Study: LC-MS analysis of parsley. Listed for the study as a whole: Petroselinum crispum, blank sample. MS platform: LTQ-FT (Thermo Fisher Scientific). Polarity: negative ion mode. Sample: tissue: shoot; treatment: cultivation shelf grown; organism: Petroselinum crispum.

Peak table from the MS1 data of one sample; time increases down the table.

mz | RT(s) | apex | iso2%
509.2241 | 2733 | 7.5e4 | -
1315.6756 | 2733 | 5.6e4 | -
1348.9403 | 2733 | 3.9e4 | -
667.1513 | 2733 | 3.9e4 | -
511.2396 | 2733 | 3.8e4 | -
1128.2464 | 2733 | 3.3e4 | -
1409.7962 | 2733 | 2.9e4 | -
1023.2623 | 2733 | 2.7e4 | -
611.6093 | 2733 | 2.2e4 | -
561.1994 | 2735 | 6.3e4 | -
465.1978 | 2735 | 6.2e4 | -
1037.3523 | 2735 | 5.6e4 | -
847.0753 | 2735 | 5.1e4 | -
453.1976 | 2735 | 4.6e4 | -
552.7935 | 2735 | 4.3e4 | -
1190.2854 | 2735 | 4.3e4 | -
845.1893 | 2735 | 2.7e4 | -
1073.3736 | 2735 | 2.4e4 | -
843.1052 | 2737 | 1.0e5 | -
614.7444 | 2737 | 8.5e4 | -
614.2001 | 2737 | 7.2e4 | -
747.0952 | 2737 | 6.5e4 | -
748.6499 | 2737 | 6.2e4 | -
415.1973 | 2737 | 4.5e4 | -
839.1724 | 2737 | 4.3e4 | -
671.9689 | 2737 | 3.6e4 | -
502.5288 | 2737 | 3.2e4 | -
1127.2181 | 2737 | 2.4e4 | -
847.7223 | 2737 | 2.3e4 | -
394.8445 | 2737 | 2.2e4 | -
690.9713 | 2739 | 6.2e4 | -
552.7786 | 2739 | 5.8e4 | -
1341.3581 | 2739 | 4.6e4 | -
846.0795 | 2739 | 4.4e4 | -
1381.9024 | 2739 | 4.2e4 | -
789.6786 | 2739 | 4.0e4 | -
483.7243 | 2739 | 3.7e4 | -
1105.5352 | 2739 | 3.7e4 | -
841.1341 | 2739 | 3.5e4 | -
615.7965 | 2739 | 3.3e4 | -
609.1596 | 2739 | 2.9e4 | -
840.1523 | 2739 | 2.6e4 | -
1059.2834 | 2742 | 1.1e5 | -
341.1240 | 2742 | 8.5e4 | -
769.2560 | 2742 | 7.7e4 | -
843.2945 | 2742 | 5.6e4 | -
905.2731 | 2742 | 4.0e4 | -
1051.3325 | 2742 | 3.8e4 | -
1053.2999 | 2742 | 3.4e4 | -
951.2793 | 2742 | 3.3e4 | -
415.1610 | 2742 | 2.6e4 | -
757.2923 | 2742 | 2.5e4 | -
909.2583 | 2744 | 5.3e4 | -
1173.3682 | 2744 | 3.6e4 | -
1053.3488 | 2747 | 8.5e4 | -
831.2936 | 2747 | 4.0e4 | -
487.1822 | 2747 | 3.7e4 | -
983.3436 | 2747 | 3.3e4 | -
609.2179 | 2747 | 3.0e4 | -
709.2723 | 2747 | 2.9e4 | -
755.2781 | 2747 | 2.4e4 | -
845.3095 | 2747 | 2.1e4 | -
427.1248 | 2749 | 7.8e4 | -
971.3428 | 2749 | 3.2e4 | -
723.1412 | 2749 | 2.7e4 | -
1257.4284 | 2749 | 2.6e4 | 36
871.3250 | 2749 | 2.6e4 | -
611.2341 | 2749 | 2.4e4 | -
1161.3324 | 2750 | 9.6e4 | 23
611.1982 | 2750 | 3.9e4 | -
1025.3160 | 2750 | 3.5e4 | -
999.2425 | 2750 | 2.5e4 | -
552.7985 | 2750 | 2.5e4 | -
897.2682 | 2754 | 5.2e4 | -
827.2050 | 2754 | 3.1e4 | -
851.2264 | 2754 | 2.9e4 | -
901.2058 | 2754 | 2.7e4 | -
549.2194 | 2754 | 2.4e4 | -
513.2555 | 2754 | 2.3e4 | -
1033.2845 | 2756 | 1.1e5 | -
769.3866 | 2756 | 6.7e4 | -
781.1835 | 2756 | 4.2e4 | -
499.2187 | 2756 | 3.6e4 | -
803.2622 | 2756 | 3.4e4 | -
1142.2972 | 2756 | 2.2e4 | -
591.2661 | 2758 | 7.2e4 | -
899.2841 | 2758 | 6.1e4 | 15
860.2204 | 2758 | 4.3e4 | -
367.1035 | 2758 | 2.6e4 | -
767.3709 | 2760 | 5.5e4 | -
543.1723 | 2763 | 8.9e4 | -
881.2365 | 2763 | 7.8e4 | 14
691.2616 | 2763 | 5.1e4 | -
511.2398 | 2763 | 3.3e4 | -
1157.8037 | 2763 | 2.8e4 | -
1021.2846 | 2765 | 8.3e4 | 17
593.2087 | 2765 | 2.8e4 | -
657.1498 | 2765 | 2.7e4 | -
1137.3341 | 2765 | 2.7e4 | -
1381.9326 | 2765 | 2.1e4 | -
614.2064 | 2767 | 3.0e4 | -
1287.4385 | 2767 | 2.8e4 | -
639.1362 | 2767 | 2.7e4 | -
1005.2529 | 2769 | 3.4e4 | -
1223.2884 | 2769 | 2.6e4 | -
614.1867 | 2769 | 2.6e4 | -
1172.3071 | 2769 | 2.3e4 | -
697.3647 | 2771 | 5.2e4 | -
1095.3218 | 2771 | 4.8e4 | -
371.1346 | 2774 | 2.5e4 | -
739.2456 | 2774 | 2.3e4 | -
933.2678 | 2776 | 6.1e4 | -
455.2135 | 2776 | 5.0e4 | -
325.1293 | 2776 | 3.2e4 | -
605.1879 | 2776 | 3.0e4 | -
409.2079 | 2776 | 2.4e4 | -
1084.3614 | 2776 | 2.2e4 | -
695.3489 | 2778 | 4.4e4 | -
453.1978 | 2778 | 3.0e4 | -
931.2158 | 2778 | 2.2e4 | -
901.2060 | 2780 | 4.0e4 | -
811.1945 | 2780 | 3.2e4 | -
649.1406 | 2780 | 2.5e4 | -
325.0388 | 2782 | 6.0e4 | -
1083.3582 | 2782 | 3.9e4 | -
979.3104 | 2782 | 2.6e4 | -
541.2288 | 2782 | 2.1e4 | -
979.2745 | 2784 | 6.1e4 | 17
1259.2964 | 2784 | 5.8e4 | 21
695.1466 | 2784 | 4.1e4 | -
415.1609 | 2784 | 3.4e4 | -
1289.3060 | 2786 | 2.2e4 | -
987.3372 | 2789 | 3.5e4 | -
841.4083 | 2791 | 5.5e4 | -
1484.3921 | 2793 | 4.8e4 | -
949.2630 | 2793 | 3.1e4 | -
1223.2883 | 2795 | 4.8e4 | 46
629.1278 | 2795 | 4.7e4 | -
1250.3045 | 2795 | 3.7e4 | -
614.2347 | 2795 | 3.5e4 | -
789.7189 | 2795 | 2.2e4 | -
1067.3640 | 2797 | 4.0e4 | -
690.9995 | 2797 | 3.4e4 | -
633.1828 | 2797 | 3.0e4 | -
552.8027 | 2797 | 2.7e4 | -
1381.9726 | 2797 | 2.3e4 | -
1073.3745 | 2800 | 5.3e4 | -
479.2137 | 2800 | 4.6e4 | -
1051.3693 | 2800 | 2.9e4 | -
1059.3595 | 2800 | 2.4e4 | -
567.3389 | 2800 | 2.2e4 | -
911.4143 | 2802 | 5.6e4 | -
1207.3750 | 2802 | 3.5e4 | -
835.3618 | 2802 | 2.7e4 | -
985.3209 | 2802 | 2.7e4 | -
613.2138 | 2803 | 1.2e5 | -
419.1924 | 2803 | 1.1e5 | -
595.1661 | 2803 | 1.0e5 | -
1085.3742 | 2803 | 1.0e5 | 17
1061.3753 | 2803 | 4.2e4 | -
767.3706 | 2803 | 3.9e4 | -
614.1996 | 2803 | 3.2e4 | -
482.1880 | 2803 | 2.7e4 | -
1011.3366 | 2805 | 4.6e4 | -
1069.2852 | 2805 | 2.4e4 | -
563.1979 | 2805 | 2.2e4 | -
552.7752 | 2805 | 2.2e4 | -
1127.2551 | 2807 | 7.9e4 | 22
519.2086 | 2807 | 4.9e4 | -
1083.3581 | 2807 | 4.6e4 | -
571.2613 | 2807 | 4.3e4 | -
909.3985 | 2807 | 2.1e4 | -
855.3877 | 2810 | 4.5e4 | -
489.1039 | 2810 | 4.3e4 | -
533.0938 | 2812 | 1.2e5 | -
801.4132 | 2812 | 3.6e4 | -
791.2772 | 2812 | 3.0e4 | -
613.2715 | 2812 | 2.7e4 | -
1067.3272 | 2815 | 3.9e4 | -
475.1246 | 2815 | 2.8e4 | -
563.1408 | 2817 | 9.9e4 | -
593.2814 | 2817 | 7.3e4 | -
1213.2909 | 2817 | 5.3e4 | 16
735.2141 | 2817 | 4.1e4 | -
599.2560 | 2817 | 3.4e4 | -
545.1303 | 2817 | 2.6e4 | -
591.2658 | 2819 | 1.2e5 | -
677.2659 | 2819 | 4.0e4 | 31
589.2502 | 2819 | 3.3e4 | -
573.1828 | 2821 | 6.5e4 | -
1099.2227 | 2821 | 3.7e4 | 18
557.1877 | 2823 | 3.2e4 | -
885.2307 | 2823 | 2.3e4 | -
593.2241 | 2823 | 2.2e4 | -
1097.3373 | 2823 | 2.2e4 | -
577.2869 | 2825 | 1.1e5 | -
477.1039 | 2825 | 3.5e4 | -
679.3545 | 2825 | 3.4e4 | -
1003.4617 | 2825 | 2.3e4 | -
610.1495 | 2828 | 5.8e4 | -
